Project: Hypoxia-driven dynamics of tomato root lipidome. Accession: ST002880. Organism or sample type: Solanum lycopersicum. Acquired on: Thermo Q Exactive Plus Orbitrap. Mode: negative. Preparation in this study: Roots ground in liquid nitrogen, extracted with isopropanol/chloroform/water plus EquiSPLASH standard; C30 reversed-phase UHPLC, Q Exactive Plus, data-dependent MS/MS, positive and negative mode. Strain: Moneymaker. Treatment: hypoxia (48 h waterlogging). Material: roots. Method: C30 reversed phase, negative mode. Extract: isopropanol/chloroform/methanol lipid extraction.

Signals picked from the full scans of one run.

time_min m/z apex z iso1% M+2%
1.21 901.448 2.9e5 - - -
1.21 242.082 2.1e5 - - -
1.21 355.213 1.8e5 - - -
1.21 271.192 1.8e5 - - -
1.21 165.836 1.7e5 - - -
1.21 533.314 1.4e5 - - -
1.21 296.032 1.4e5 - - -
1.21 412.083 1.3e5 - - -
1.21 339.233 1.2e5 - - -
1.21 511.096 9.8e4 - - -
1.21 154.062 9.5e4 - - -
1.21 341.233 7.3e4 - - -
1.21 112.998 7.1e4 - - -
1.21 295.191 7.0e4 - - -
1.24 122.897 5.8e5 - - -
1.24 215.084 4.6e5 - - -
1.24 194.082 4.4e5 - - -
1.24 168.835 3.9e5 - - -
1.24 381.153 3.7e5 - - -
1.24 135.894 2.8e5 - - -
1.24 172.829 2.2e5 - - -
1.24 277.184 2.1e5 - - -
1.24 163.839 1.9e5 - - -
1.24 217.081 1.5e5 - - -
1.24 174.828 1.4e5 - - -
1.24 473.291 1.3e5 - - -
1.24 409.132 1.1e5 - - -
1.24 303.137 1.0e5 - - -
1.24 429.249 9.7e4 - - -
1.27 215.165 1.4e5 - - -
1.27 158.967 1.1e5 - - -
1.27 178.864 5.7e4 - - -
1.29 278.025 4.0e5 - - -
1.29 369.153 2.2e5 - - -
1.29 179.891 1.5e5 - - -
1.29 279.034 1.1e5 - - -
1.29 411.148 9.6e4 - - -
1.29 322.798 8.6e4 - - -
1.29 397.196 8.2e4 - - -
1.29 489.322 7.9e4 - - -
1.29 456.146 6.7e4 - - -
1.32 142.928 5.1e5 - - -
1.32 255.160 4.5e5 1 21 -
1.32 249.149 3.0e5 - - -
1.32 426.139 6.5e4 - - -
1.32 158.910 6.0e4 - - -
1.32 152.034 5.7e4 - - -
1.35 179.114 1.9e5 - - -
1.37 334.166 2.1e5 - - -
1.37 430.164 1.2e5 - - -
1.37 253.181 6.1e4 - - -
1.40 554.170 4.7e5 1 32 -
1.40 442.180 2.8e5 1 17 -
1.40 541.102 2.0e5 - - -
1.40 293.101 1.6e5 - - -
1.40 660.343 1.6e5 - - -
1.40 396.175 1.3e5 - - -
1.43 146.921 5.1e5 - - -
1.43 179.100 1.3e5 - - -
1.43 536.300 1.1e5 - - -
1.45 275.169 1.2e5 - - -
1.45 362.876 7.2e4 - - -
1.45 311.215 6.1e4 - - -
1.45 262.030 6.1e4 - - -
1.48 510.168 2.3e5 - - -
1.48 115.915 1.8e5 - - -
1.48 193.931 8.8e4 - - -
1.50 395.171 5.3e5 - - -
1.50 217.854 1.6e5 - - -
1.50 239.067 1.6e5 - - -
1.50 661.325 1.4e5 1 39 -
1.50 144.916 7.9e4 - - -
1.50 157.122 7.4e4 - - -
1.50 265.007 7.0e4 - - -
1.50 130.050 6.5e4 - - -
1.50 412.083 5.3e4 - - -
1.53 114.933 5.9e5 - - -
1.53 146.922 5.2e5 1 9 -
1.53 302.046 4.3e5 1 12 -
1.53 267.197 1.0e5 - - -
1.53 258.057 9.1e4 - - -
1.53 105.018 7.4e4 - - -
1.53 459.133 6.5e4 - - -
1.53 195.924 6.5e4 - - -
1.53 305.049 5.4e4 - - -
1.56 115.959 2.0e5 - - -
1.56 540.117 9.8e4 1 35 -
1.56 220.877 9.0e4 - - -
1.56 286.052 8.9e4 - - -
1.56 454.130 8.9e4 - - -
1.56 195.930 6.9e4 - - -
1.56 152.977 6.3e4 - - -
1.58 100.925 4.8e5 - - -
1.58 337.239 5.2e4 - - -
1.61 215.846 1.1e5 - - -
1.61 107.925 6.6e4 - - -
1.61 116.922 6.0e4 - - -
1.64 115.879 1.9e5 - - -
1.64 159.938 1.0e5 - - -
1.64 557.158 7.0e4 - - -
1.64 510.185 5.6e4 - - -
1.67 206.972 2.1e5 - - -
1.67 277.145 1.0e5 - - -
1.67 481.202 9.0e4 - - -
1.67 542.104 6.6e4 - - -
1.67 132.872 6.0e4 - - -
1.69 293.212 3.6e5 1 21 -
1.69 271.065 2.9e5 - - -
1.69 101.940 2.6e5 - - -
1.69 462.217 2.0e5 1 27 -
1.69 115.923 2.0e5 - - -
1.69 115.915 2.0e5 - - -
1.69 148.938 1.7e5 - - -
1.69 101.923 1.7e5 - - -
1.69 178.977 1.4e5 - - -
1.69 316.062 1.3e5 - - -
1.69 448.247 9.7e4 - - -
1.69 144.927 8.7e4 - - -
1.69 335.150 7.5e4 - - -
1.69 132.927 7.3e4 - - -
1.72 147.920 3.7e5 - - -
1.72 160.934 3.5e5 - - -
1.72 148.918 3.2e5 - - -
1.72 416.227 3.0e5 1 19 -
1.72 302.234 2.7e5 - - -
1.72 317.133 2.5e5 1 23 -
1.72 115.879 2.2e5 - - -
1.72 315.254 2.1e5 1 18 -
1.72 310.178 1.8e5 - - -
1.72 340.860 1.4e5 - - -
1.72 343.853 1.3e5 - - -
1.72 314.968 1.3e5 - - -
1.72 144.866 1.3e5 - - -
1.72 182.988 1.3e5 - - -
1.72 214.859 8.6e4 - - -
1.72 116.931 8.1e4 - - -
1.72 362.971 7.9e4 - - -
1.72 171.138 6.3e4 - - -
1.72 323.223 6.1e4 - - -
1.72 279.163 5.7e4 - - -
1.72 361.213 5.3e4 - - -
1.74 131.914 3.4e5 1 17 -
1.74 351.221 2.8e5 1 22 -
1.74 312.971 1.5e5 - - -
1.74 158.968 1.4e5 - - -
1.74 297.171 1.2e5 - - -
1.74 229.181 1.0e5 - - -
1.74 483.265 6.0e4 - - -
1.77 562.315 5.4e5 1 25 -
1.77 134.921 2.9e5 - - -
1.77 115.924 2.3e5 - - -
1.77 291.197 2.1e5 1 25 -
1.77 196.921 1.9e5 - - -
1.77 351.091 1.6e5 1 30 -
1.77 158.969 1.4e5 - - -
1.77 383.223 1.3e5 - - -
1.77 154.973 9.9e4 - - -
1.77 144.959 8.8e4 - - -
1.77 158.892 5.4e4 - - -
1.80 100.925 5.6e5 1 10 -
1.80 130.928 5.2e5 - - -
1.80 397.227 2.6e5 1 25 -
1.80 102.931 2.5e5 - - -
1.80 160.917 2.0e5 - - -
1.80 119.923 1.3e5 - - -
1.80 412.250 1.3e5 - - -
1.83 474.263 5.1e5 1 30 -
1.83 118.931 1.5e5 - - -
1.83 115.925 1.0e5 - - -
1.83 383.093 7.0e4 - - -
1.83 123.007 5.4e4 - - -
1.85 358.976 2.3e5 - - -
1.85 159.039 1.1e5 - - -
1.85 116.886 9.9e4 - - -
1.85 595.289 9.8e4 - - -
1.85 393.250 7.2e4 - - -
1.85 299.223 5.6e4 - - -
1.85 491.784 5.4e4 - - -
1.88 299.150 1.9e5 - - -
1.88 116.931 1.0e5 - - -
1.88 520.268 5.4e4 - - -
1.88 150.915 5.3e4 - - -
1.90 144.917 1.3e5 - - -
1.90 274.896 6.4e4 - - -
1.90 100.929 6.2e4 - - -
1.90 512.300 5.2e4 - - -
1.93 295.228 2.6e5 - - -
1.93 115.960 1.8e5 - - -
1.93 270.208 1.3e5 - - -
1.93 144.980 1.2e5 - - -
1.93 159.041 1.1e5 - - -
1.93 112.980 8.9e4 - - -
1.93 380.093 8.8e4 - - -
1.93 485.280 5.3e4 - - -
1.96 221.154 4.3e5 - - -
1.96 426.265 3.8e5 1 28 -
1.96 360.974 2.4e5 - - -
1.96 291.160 1.3e5 - - -
1.96 346.145 1.1e5 - - -
1.96 116.968 8.4e4 - - -
